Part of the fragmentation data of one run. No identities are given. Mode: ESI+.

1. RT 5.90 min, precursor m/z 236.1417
79.0539 (12), 93.0594 (7), 98.0938 (7), 103.0567 (12), 105.0709 (15), 114.0880 (8), 124.1095 (16), 127.0882 (7), 136.0508 (35), 137.0539 (7), 138.0474 (5), 142.1218 (100), 143.1200 (6), 144.0905 (9), 157.1003 (7), 187.1495 (7), 222.1141 (11), 236.1410 (9)

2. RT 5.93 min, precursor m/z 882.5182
86.0968 (1), 120.0807 (2), 126.0525 (1), 129.1018 (2), 159.0806 (1), 173.1283 (1), 201.1261 (1), 217.1350 (1), 218.1502 (2), 245.1285 (1), 344.2042 (1), 538.2831 (1), 577.3919 (1), 834.1788 (1), 855.3937 (1), 865.4565 (1), 880.4954 (3), 882.5181 (100)

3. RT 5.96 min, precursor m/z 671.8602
84.0821 (31), 120.0804 (43), 129.1026 (100), 136.0760 (53), 144.0773 (17), 172.0712 (17), 201.1249 (21), 217.1336 (66), 218.1497 (59), 219.1497 (21), 240.1355 (20), 245.1284 (71), 247.1438 (27), 344.1967 (33), 411.2468 (18), 478.3048 (16), 491.2650 (20), 577.3743 (16)

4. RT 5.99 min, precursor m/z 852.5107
116.0703 (3), 120.0798 (3), 129.1017 (1), 136.0752 (1), 143.1189 (1), 185.0863 (1), 187.0718 (1), 187.1449 (2), 200.1376 (1), 245.1287 (1), 247.1470 (1), 254.1161 (1), 263.1296 (1), 505.9043 (1), 686.3779 (1), 694.5743 (1), 850.4926 (20), 852.5093 (100)

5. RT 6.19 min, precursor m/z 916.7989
147.1135 (33), 228.1352 (37), 261.0898 (29), 301.1132 (32), 530.2319 (39), 539.2345 (30), 574.7579 (33), 631.7787 (34), 632.2804 (39), 673.3834 (100), 674.3880 (30), 761.8165 (47), 762.3159 (36), 772.4540 (62), 773.4593 (33), 818.3607 (38), 818.8589 (33), 900.5142 (66)

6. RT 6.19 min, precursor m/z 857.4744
86.0964 (26), 116.0691 (34), 120.0797 (100), 136.0756 (38), 185.1285 (30), 187.1446 (35), 229.1193 (27), 276.1330 (48), 326.1686 (30), 357.1750 (35), 490.7731 (33), 522.2518 (42), 540.3134 (27), 655.3675 (32), 799.4257 (30), 853.5097 (73), 854.5142 (85), 855.5208 (48)

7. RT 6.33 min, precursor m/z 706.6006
120.0804 (72), 165.1008 (33), 183.1125 (44), 229.1191 (100), 230.1153 (33), 244.0935 (69), 258.1089 (27), 276.1327 (64), 326.1717 (72), 328.1875 (24), 357.1743 (46), 358.1358 (46), 405.1788 (28), 425.2382 (28), 522.2597 (27), 538.3224 (28), 539.2744 (24), 683.2943 (31)

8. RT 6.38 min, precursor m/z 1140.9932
86.1001 (8), 116.0706 (27), 120.0852 (7), 143.1164 (6), 156.1012 (10), 157.0975 (8), 183.1121 (6), 187.1416 (10), 201.1226 (100), 202.1252 (11), 217.1320 (6), 229.1189 (16), 245.1310 (7), 263.1362 (8), 286.1409 (9), 341.1882 (6), 1083.9435 (8), 1141.0015 (15)

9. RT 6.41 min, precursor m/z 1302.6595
229.1558 (32), 326.1713 (50), 375.1787 (26), 426.2471 (31), 534.2209 (26), 569.2654 (32), 635.3275 (39), 650.2991 (42), 668.3243 (68), 669.3298 (30), 781.4036 (44), 782.4132 (26), 928.4752 (46), 929.4776 (31), 1056.5472 (27), 1059.5718 (30), 1185.5870 (35), 1302.6615 (100)

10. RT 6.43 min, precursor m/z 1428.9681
116.0701 (49), 136.0748 (12), 187.1447 (19), 229.1541 (44), 256.1526 (11), 1309.2102 (10), 1347.6025 (11), 1352.9215 (13), 1380.9921 (11), 1390.0210 (13), 1390.3020 (17), 1390.6149 (26), 1390.9536 (15), 1391.2764 (18), 1391.6216 (18), 1414.9163 (11), 1419.9607 (15), 1428.9698 (100)

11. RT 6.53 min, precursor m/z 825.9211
118.0854 (28), 120.0793 (73), 165.1013 (29), 183.1137 (36), 185.1653 (100), 213.1602 (40), 229.1194 (90), 230.1189 (25), 244.0928 (36), 247.1273 (27), 258.1084 (51), 276.1346 (69), 326.1715 (57), 327.2006 (49), 357.1773 (50), 358.1365 (29), 375.1882 (40), 456.2465 (28)

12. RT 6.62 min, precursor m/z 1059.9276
84.0526 (15), 120.0810 (20), 129.1023 (16), 187.1470 (15), 199.1059 (14), 211.1462 (16), 213.1578 (15), 227.1023 (27), 230.0756 (15), 270.1829 (18), 326.1681 (22), 674.9276 (15), 795.7704 (14), 895.4673 (16), 989.1929 (14), 989.8865 (14), 1055.5114 (16), 1059.9177 (100)

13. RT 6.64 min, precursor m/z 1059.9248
129.1016 (9), 143.1293 (9), 144.0666 (10), 171.1120 (11), 187.1766 (9), 199.1095 (11), 211.1460 (23), 270.1835 (10), 355.2736 (11), 854.3883 (10), 871.8074 (11), 923.8275 (10), 951.8366 (9), 988.8575 (12), 1016.5453 (10), 1023.7139 (10), 1045.4178 (10), 1059.9205 (100)

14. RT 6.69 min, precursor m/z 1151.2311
129.1027 (55), 228.1355 (47), 245.1854 (27), 357.1743 (30), 373.2796 (36), 414.2307 (32), 428.2498 (43), 542.2609 (42), 559.3424 (100), 560.3470 (36), 655.3440 (65), 656.3483 (32), 658.4146 (58), 756.3915 (30), 786.4727 (58), 787.4716 (34), 885.5378 (42), 886.5388 (33)

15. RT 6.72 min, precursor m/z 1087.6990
116.0722 (100), 120.0803 (44), 129.0672 (18), 136.0775 (41), 138.0526 (21), 177.1043 (19), 187.1423 (59), 204.0878 (18), 229.1513 (29), 237.1177 (27), 314.2024 (22), 361.1910 (16), 528.5626 (16), 1025.4838 (16), 1038.8795 (16), 1056.1344 (16), 1058.4182 (21), 1085.4890 (18)

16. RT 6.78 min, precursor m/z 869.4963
84.0835 (13), 86.0978 (13), 136.0756 (28), 204.0872 (12), 230.1510 (12), 247.0250 (11), 253.1958 (16), 258.0976 (12), 266.2027 (11), 360.8974 (11), 577.4215 (10), 652.1923 (13), 698.3940 (19), 802.8141 (13), 858.7765 (11), 866.4521 (12), 867.4833 (10), 869.5081 (100)

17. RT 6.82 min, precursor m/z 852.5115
70.0645 (5), 84.0452 (4), 86.0974 (5), 116.0662 (8), 120.0826 (4), 129.1051 (4), 136.0759 (4), 141.1082 (4), 160.0951 (5), 170.0313 (4), 187.1420 (4), 199.1801 (5), 217.1410 (5), 641.2900 (4), 826.5584 (4), 829.5451 (5), 850.4838 (4), 852.5095 (100)

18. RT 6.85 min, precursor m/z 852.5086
115.0820 (3), 116.0664 (3), 120.0828 (4), 136.0711 (4), 147.0822 (4), 169.1330 (4), 186.1309 (3), 217.1432 (3), 229.1266 (3), 239.1757 (3), 245.1264 (4), 269.1312 (4), 430.2542 (3), 439.2130 (3), 626.1992 (4), 787.0726 (3), 810.1380 (3), 852.5089 (100)

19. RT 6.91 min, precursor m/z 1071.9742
86.1011 (15), 87.1003 (15), 112.0286 (16), 116.0688 (100), 120.0797 (20), 136.0765 (28), 171.1093 (18), 186.0954 (13), 187.1443 (37), 215.1409 (18), 229.1536 (17), 246.1037 (16), 305.0948 (13), 670.3323 (13), 817.2267 (13), 998.6973 (14), 1029.9828 (14), 1071.9794 (30)

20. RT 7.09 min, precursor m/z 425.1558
91.0524 (8), 93.0497 (7), 111.0878 (7), 114.0581 (12), 121.0656 (7), 129.0999 (9), 144.0641 (7), 162.0584 (10), 181.1353 (9), 183.9399 (8), 185.0553 (7), 185.1418 (9), 191.0098 (7), 204.0900 (7), 259.1548 (8), 305.1009 (7), 378.1531 (8), 425.1551 (100)

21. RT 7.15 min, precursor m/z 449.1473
83.0565 (8), 84.0854 (8), 91.0581 (16), 110.0710 (16), 129.0786 (10), 147.1160 (15), 163.0193 (16), 175.0132 (9), 198.2301 (9), 227.0455 (8), 239.0426 (8), 260.9962 (7), 337.0231 (100), 338.0210 (15), 355.0345 (7), 393.0842 (46), 394.0838 (17), 447.2909 (7)

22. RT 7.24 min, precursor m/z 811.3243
409.1621 (24), 410.1645 (10), 425.1366 (100), 426.1402 (30), 427.1344 (13)

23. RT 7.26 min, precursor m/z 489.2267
93.0693 (4), 99.0437 (3), 103.0540 (4), 104.0685 (5), 105.0699 (100), 106.0734 (8), 111.0444 (3), 119.0488 (12), 121.0647 (13), 129.0559 (6), 249.1112 (14)

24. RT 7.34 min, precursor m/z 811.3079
116.0694 (6), 129.1028 (6), 141.0679 (7), 201.0122 (9), 221.0277 (7), 256.1196 (8), 258.0995 (7), 261.1752 (6), 315.1350 (7), 330.2117 (7), 335.6865 (7), 342.1949 (6), 409.1610 (30), 425.1357 (100), 426.1367 (24), 427.1322 (11), 697.0381 (9), 728.0754 (7)

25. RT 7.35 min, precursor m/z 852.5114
84.0798 (7), 86.1018 (5), 115.0925 (6), 116.0694 (8), 120.0802 (5), 240.1326 (5), 314.1421 (5), 345.1180 (5), 356.1870 (6), 410.1799 (6), 425.1234 (5), 514.2514 (5), 813.2015 (6), 841.3608 (5), 846.2935 (6), 850.4397 (5), 850.4744 (8), 852.5075 (100)

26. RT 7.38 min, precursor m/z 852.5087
113.0686 (7), 121.0860 (6), 173.0626 (6), 176.0732 (6), 180.1278 (6), 211.1462 (6), 212.1123 (7), 333.0905 (7), 337.1964 (7), 352.1644 (6), 355.1408 (6), 400.0879 (6), 529.2913 (6), 608.3013 (7), 776.6082 (6), 824.3586 (6), 850.4800 (11), 852.5081 (100)

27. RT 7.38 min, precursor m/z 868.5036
103.0546 (12), 115.0434 (14), 129.1008 (17), 136.0772 (13), 169.1483 (11), 173.1201 (13), 186.1260 (11), 195.1513 (12), 213.1706 (12), 217.0872 (11), 217.1341 (11), 251.1111 (11), 287.1371 (11), 487.2372 (12), 628.1054 (12), 720.3969 (11), 781.0862 (12), 868.5037 (100)

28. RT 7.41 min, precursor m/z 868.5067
86.0993 (13), 91.0524 (13), 106.0473 (10), 116.0708 (22), 120.0824 (28), 127.0320 (11), 143.1196 (13), 187.0732 (12), 200.1438 (13), 321.2051 (11), 396.6948 (14), 432.9553 (11), 544.2954 (11), 571.3025 (12), 670.3324 (10), 700.0707 (12), 866.7419 (14), 868.5039 (100)

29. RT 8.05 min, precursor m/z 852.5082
84.0798 (22), 120.0511 (13), 120.0822 (19), 129.0547 (14), 136.0772 (22), 184.0731 (15), 205.1110 (14), 217.1370 (13), 231.1322 (12), 357.1446 (11), 460.0047 (12), 580.2864 (13), 775.7330 (12), 815.0341 (12), 826.5580 (12), 839.3550 (14), 846.7795 (13), 852.5107 (100)

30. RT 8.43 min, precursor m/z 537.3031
86.0955 (3), 112.9903 (4), 132.1038 (4), 145.1064 (3), 150.0557 (3), 166.0900 (4), 167.1294 (3), 169.0965 (3), 184.0837 (3), 185.0399 (4), 208.1118 (3), 336.2112 (3), 341.2466 (4), 375.2574 (3), 391.1662 (7), 393.0910 (3), 530.3323 (3), 537.3010 (100)

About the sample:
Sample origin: Solanum tuberosum
Acquired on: maXis Impact
Study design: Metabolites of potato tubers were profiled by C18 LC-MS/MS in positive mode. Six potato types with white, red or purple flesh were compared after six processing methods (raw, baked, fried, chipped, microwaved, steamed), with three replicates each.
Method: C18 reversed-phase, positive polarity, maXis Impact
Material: potato tuber
Flesh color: White
Strain: Atlantic
Treatment: Baked
Data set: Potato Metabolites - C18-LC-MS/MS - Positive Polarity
